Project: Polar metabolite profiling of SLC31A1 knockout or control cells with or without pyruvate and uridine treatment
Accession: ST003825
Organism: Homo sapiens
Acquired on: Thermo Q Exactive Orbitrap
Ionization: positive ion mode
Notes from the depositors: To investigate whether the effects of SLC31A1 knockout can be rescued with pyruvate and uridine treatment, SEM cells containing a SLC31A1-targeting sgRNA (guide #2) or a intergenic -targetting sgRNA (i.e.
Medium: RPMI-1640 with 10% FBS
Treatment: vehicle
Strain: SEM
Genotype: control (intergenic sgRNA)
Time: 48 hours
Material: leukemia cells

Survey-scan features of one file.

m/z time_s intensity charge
124.999 515 4.7e5 -
132.076 516 1.5e7 1
133.069 516 5.1e6 1
94.062 516 7.6e5 -
280.092 518 6.8e5 1
125.000 519 8.8e5 -
666.130 519 7.5e5 1
129.066 519 6.1e5 -
259.108 519 5.4e5 -
258.110 521 1.4e8 1
90.055 521 5.0e6 1
94.062 521 1.3e6 -
184.073 521 9.9e5 -
442.127 521 4.5e5 -
104.107 522 5.5e6 1
323.094 524 7.8e5 -
275.076 524 4.2e5 -
126.022 525 1.7e7 1
251.037 525 9.2e5 -
437.091 525 7.6e5 1
345.055 525 6.5e5 1
333.086 526 2.9e7 1
361.056 526 4.7e6 1
293.098 526 3.2e6 -
136.061 526 1.6e6 -
360.060 526 1.3e6 -
174.040 526 9.2e5 1
167.048 526 8.0e5 -
278.086 526 6.1e5 -
204.044 526 5.7e5 -
322.076 526 5.5e5 -
199.021 526 4.8e5 -
383.038 528 2.3e6 1
110.027 528 1.6e6 -
194.066 528 9.1e5 -
210.061 528 8.2e5 -
129.018 528 5.3e5 -
368.081 528 5.0e5 -
104.107 529 5.1e6 -
266.087 529 3.5e6 1
166.071 529 6.3e5 -
177.039 531 4.1e6 1
378.082 531 2.0e6 1
236.076 531 6.9e5 -
265.103 531 6.6e5 -
72.081 531 4.3e5 -
348.069 532 7.7e7 1
170.058 532 2.6e7 1
136.062 532 4.5e6 1
336.089 532 2.4e6 -
232.081 532 1.5e6 1
426.047 532 8.5e5 -
97.028 532 6.1e5 -
382.042 532 5.9e5 -
377.086 532 5.8e5 -
532.088 532 5.3e5 -
233.077 534 2.1e6 1
141.018 534 7.7e5 -
276.071 534 6.7e5 -
209.077 534 6.2e5 -
146.092 535 6.5e5 -
132.077 537 1.7e6 -
416.067 537 4.5e5 1
130.050 538 1.9e8 1
147.076 538 1.4e8 1
131.053 538 1.1e7 1
171.076 538 1.0e7 1
148.080 538 8.4e6 1
84.044 538 7.6e6 1
101.071 538 1.9e6 1
375.039 538 4.4e5 1
342.102 540 7.1e5 1
664.114 541 5.5e6 1
393.102 543 4.0e6 1
123.055 543 4.5e5 -
130.090 543 4.3e5 -
88.039 543 4.2e5 -
133.061 544 4.6e7 1
87.055 544 2.9e6 1
263.087 544 2.3e6 1
116.034 544 1.5e6 -
493.110 544 8.1e5 1
525.156 544 5.8e5 1
249.108 547 3.3e6 1
415.084 547 7.6e5 1
347.071 549 4.5e6 -
257.077 549 2.3e6 1
90.055 549 1.9e6 -
191.066 549 1.8e6 1
329.061 549 9.2e5 1
239.066 549 6.8e5 1
84.044 550 2.4e6 -
433.094 550 6.6e5 1
294.082 552 2.7e6 1
224.076 552 4.1e5 -
268.103 553 5.4e5 -
148.060 555 3.0e7 -
104.071 555 3.8e6 1
106.050 555 1.5e6 -
86.060 555 6.9e5 -
302.097 555 6.3e5 1
84.044 556 5.5e6 -
162.076 556 8.9e5 -
87.044 556 5.3e5 -
149.064 558 7.2e6 -
106.050 559 1.9e6 -
118.086 559 1.2e6 1
74.096 559 1.2e6 -
355.067 559 9.1e5 1
76.039 559 6.7e5 -
252.108 559 6.2e5 -
116.071 559 5.4e5 -
110.057 559 4.2e5 -
149.058 560 7.2e5 -
508.110 560 4.5e5 1
130.050 562 9.4e7 -
154.074 562 3.0e6 -
136.064 562 7.2e5 -
558.164 562 5.8e5 1
540.157 562 4.9e5 1
148.060 563 1.5e8 1
84.044 563 9.7e6 1
102.055 563 6.7e6 1
459.073 563 8.1e5 1
131.034 563 6.8e5 -
584.144 565 1.9e6 1
216.063 566 2.3e6 -
419.081 566 1.7e6 1
437.091 568 7.8e5 1
454.118 568 6.8e5 1
184.064 569 3.8e6 -
222.029 569 4.5e5 -
125.000 571 4.4e6 -
339.107 571 1.2e6 1
156.042 571 7.2e5 -
427.104 571 5.0e5 -
389.120 571 4.4e5 -
184.073 572 5.7e8 1
367.138 572 3.3e7 1
206.055 572 2.3e6 1
166.026 572 5.9e5 -
242.126 572 5.6e5 -
262.050 574 6.0e6 1
185.071 574 1.8e6 -
98.984 574 1.1e6 -
398.080 574 7.9e5 -
86.096 574 7.4e5 -
691.133 574 5.4e5 1
871.195 574 4.0e5 -
134.045 575 1.1e6 -
159.076 575 8.3e5 -
184.100 575 5.9e5 -
184.048 575 5.3e5 -
139.055 575 4.6e5 -
505.069 577 3.4e7 1
688.129 577 4.4e6 1
508.072 577 3.1e6 1
399.143 577 3.1e6 1
184.138 577 1.5e6 -
184.087 577 8.8e5 -
176.103 577 8.7e5 -
527.051 577 5.2e5 -
184.066 578 2.5e6 -
477.080 578 1.2e6 1
710.113 580 4.7e5 1
131.118 581 2.1e6 -
321.092 581 1.1e6 -
185.071 583 9.6e5 -
74.096 584 1.2e6 -
173.021 584 9.7e5 -
104.107 584 6.7e5 -
184.009 584 5.6e5 -
114.091 584 5.0e5 -
320.060 584 4.4e5 1
250.092 586 3.5e6 1
102.055 587 1.4e6 -
611.097 587 9.4e5 1
192.050 587 8.0e5 -
428.035 590 3.0e7 1
184.005 590 5.4e5 -
642.029 590 5.0e5 1
230.066 592 7.7e6 1
131.118 592 1.8e6 1
855.058 592 1.3e6 1
450.018 592 1.0e6 1
210.061 592 9.5e5 -
491.032 592 5.4e5 1
136.062 593 1.9e6 1
184.066 593 1.1e6 -
325.042 593 6.2e5 -
166.071 595 4.2e7 1
120.066 595 8.7e5 -
320.108 595 8.3e5 1
185.071 595 5.5e5 -
625.111 595 4.8e5 1
245.113 595 4.4e5 -
348.069 595 4.4e5 -
608.088 596 3.1e6 1
204.086 596 9.8e5 1
83.060 596 8.4e5 1
138.055 596 4.8e5 -
293.098 599 3.0e6 1
165.087 599 1.7e6 1
278.086 599 8.8e5 -
260.076 599 4.6e5 -
360.113 602 1.1e6 1
83.060 604 8.5e5 -
275.087 604 7.7e5 1
337.087 607 9.7e5 1
231.097 607 6.1e5 1
365.067 608 8.4e5 -
324.058 622 4.7e5 -
263.124 623 4.7e5 1
223.075 629 4.1e5 -
347.058 631 4.7e5 -
342.102 634 1.0e6 1
393.102 635 1.0e6 1
340.086 635 8.5e5 1
249.060 635 5.3e5 1
442.062 638 5.1e5 1
226.056 640 7.8e5 -
231.011 640 6.8e5 1
366.084 642 4.9e5 1
335.058 643 4.2e5 -
330.102 643 4.0e5 -
210.061 645 2.6e6 1
584.087 645 1.3e6 1
365.081 646 3.7e6 -
382.077 648 7.6e5 1
508.002 648 6.5e5 1
405.008 649 4.3e6 1
422.035 649 3.7e6 1
426.990 649 6.7e5 1
177.051 655 1.0e6 1
291.130 655 7.4e5 1
134.045 655 7.1e5 -
364.065 657 1.3e6 -
470.113 660 6.1e5 1
360.113 664 1.5e6 1
365.068 664 9.3e5 -
307.065 664 7.4e5 1
305.097 666 1.9e6 1
327.079 666 5.1e5 -
277.103 667 5.7e5 1
404.024 671 2.3e6 1
364.098 683 9.7e5 1
164.067 686 9.1e5 1
123.040 686 5.8e5 1
195.025 686 4.8e5 -
307.077 687 5.7e5 1
366.065 689 7.1e5 1
184.108 692 4.3e5 -
322.076 694 1.2e6 1
619.162 698 4.1e5 1
164.103 701 4.5e5 -
201.040 703 7.5e5 1
444.030 707 3.0e6 1
307.077 710 4.3e5 1
188.176 713 4.1e5 -
361.039 720 1.1e6 1
378.065 720 6.4e5 1
383.021 720 5.0e5 1
400.088 727 8.4e5 1
480.098 729 5.4e5 1
306.093 730 4.6e5 1
402.086 733 5.3e5 1
407.042 733 4.5e5 1
133.097 749 7.5e5 1
366.065 763 8.2e5 1
371.021 763 4.7e5 1
101.071 780 8.4e5 -
101.071 797 7.6e5 -
171.149 798 6.7e5 -
322.076 801 8.2e6 1
344.058 801 5.8e6 1
367.133 801 1.2e6 1
360.032 801 8.7e5 -
304.066 801 8.0e5 1
665.126 801 7.9e5 1
155.127 806 6.9e5 -
147.113 812 4.3e5 -
155.127 814 1.8e6 -
130.086 815 6.4e5 1
137.103 817 8.9e5 -
175.119 840 3.7e7 -
158.092 840 4.1e5 -
175.119 845 4.8e7 1
176.116 845 6.5e5 -
197.101 845 5.6e5 1
184.124 845 5.6e5 -
130.097 845 4.6e5 1
171.149 848 7.1e5 -
185.127 849 1.2e7 -
74.096 855 1.4e6 -
171.149 894 6.6e5 -
171.149 908 6.2e5 -
171.149 932 6.6e5 -
171.149 942 6.5e5 -
171.149 970 6.5e5 -
176.103 980 4.6e5 -
171.149 994 6.5e5 -
128.954 1006 5.5e5 -
171.149 1009 6.4e5 -
164.103 1012 6.0e5 1
165.087 1015 7.3e5 -
128.954 1015 6.8e5 -
128.954 1026 8.5e5 -
171.149 1026 6.3e5 -
165.087 1037 2.6e6 1
171.149 1037 6.5e5 -
171.149 1056 7.3e5 -
74.096 1062 1.4e6 1
128.916 1065 7.0e5 -
128.948 1068 2.0e6 -
128.945 1068 5.2e5 -
234.928 1068 4.8e5 -
800.806 1069 2.5e6 1
130.958 1069 2.1e6 -
694.841 1069 1.7e6 1
274.935 1069 1.3e6 -
778.823 1069 1.1e6 -
342.885 1069 1.0e6 -
811.798 1069 9.5e5 -
979.761 1069 7.9e5 -
128.991 1069 7.8e5 -
749.794 1069 7.3e5 -
758.812 1069 6.2e5 -
403.884 1069 5.8e5 -
656.799 1069 5.6e5 -
104.008 1069 5.3e5 -
442.900 1069 5.1e5 -
398.883 1069 4.7e5 -
717.828 1069 4.3e5 -
862.804 1069 4.3e5 -
128.958 1071 2.4e6 -
236.922 1071 1.4e6 -
950.732 1071 7.3e5 -
665.818 1071 7.1e5 -
234.929 1071 6.4e5 -
128.961 1071 6.2e5 -
274.926 1071 6.1e5 -
105.042 1071 5.3e5 -
954.677 1071 5.1e5 -
209.973 1071 4.7e5 -
571.848 1071 4.3e5 -
740.779 1071 4.0e5 -
129.957 1072 3.9e6 -
128.957 1072 2.2e6 -
782.768 1072 2.0e6 -
928.755 1072 1.2e6 1
128.914 1072 1.1e6 -
791.786 1072 5.7e5 -
316.920 1072 5.6e5 -
605.791 1072 5.1e5 -
970.741 1072 4.4e5 -
422.884 1072 4.2e5 -
581.836 1072 4.1e5 -
128.938 1072 4.1e5 -
552.811 1074 9.2e6 1
296.917 1074 8.4e6 1
592.828 1074 4.1e6 1
252.928 1074 4.0e6 -
698.787 1074 2.9e6 1
212.936 1074 2.8e6 -
720.770 1074 1.8e6 -
420.866 1074 1.8e6 -
354.894 1074 1.4e6 -
990.754 1074 1.4e6 1
764.730 1074 1.2e6 1
358.917 1074 1.1e6 -
698.760 1074 9.3e5 -
937.773 1074 7.9e5 1
727.816 1074 7.7e5 -
234.905 1074 7.0e5 -
674.831 1074 6.7e5 -
875.769 1074 5.9e5 -
643.834 1074 5.6e5 -
910.717 1074 4.1e5 -
274.910 1075 9.5e7 1
340.881 1075 5.4e7 1
380.873 1075 3.3e7 1
446.845 1075 2.2e7 1
318.899 1075 1.4e7 1
486.838 1075 1.1e7 1
402.881 1075 1.0e7 -
424.863 1075 9.9e6 1
486.864 1075 6.0e6 -
508.846 1075 4.9e6 -
314.902 1075 4.4e6 -
654.826 1075 4.3e6 1
548.866 1075 4.1e6 1
530.829 1075 4.0e6 1
614.806 1075 3.7e6 1
592.801 1075 3.7e6 1
636.789 1075 3.6e6 -
716.825 1075 3.6e6 -
658.771 1075 3.1e6 1
906.771 1075 2.4e6 -
130.958 1075 2.3e6 -
884.788 1075 2.0e6 1
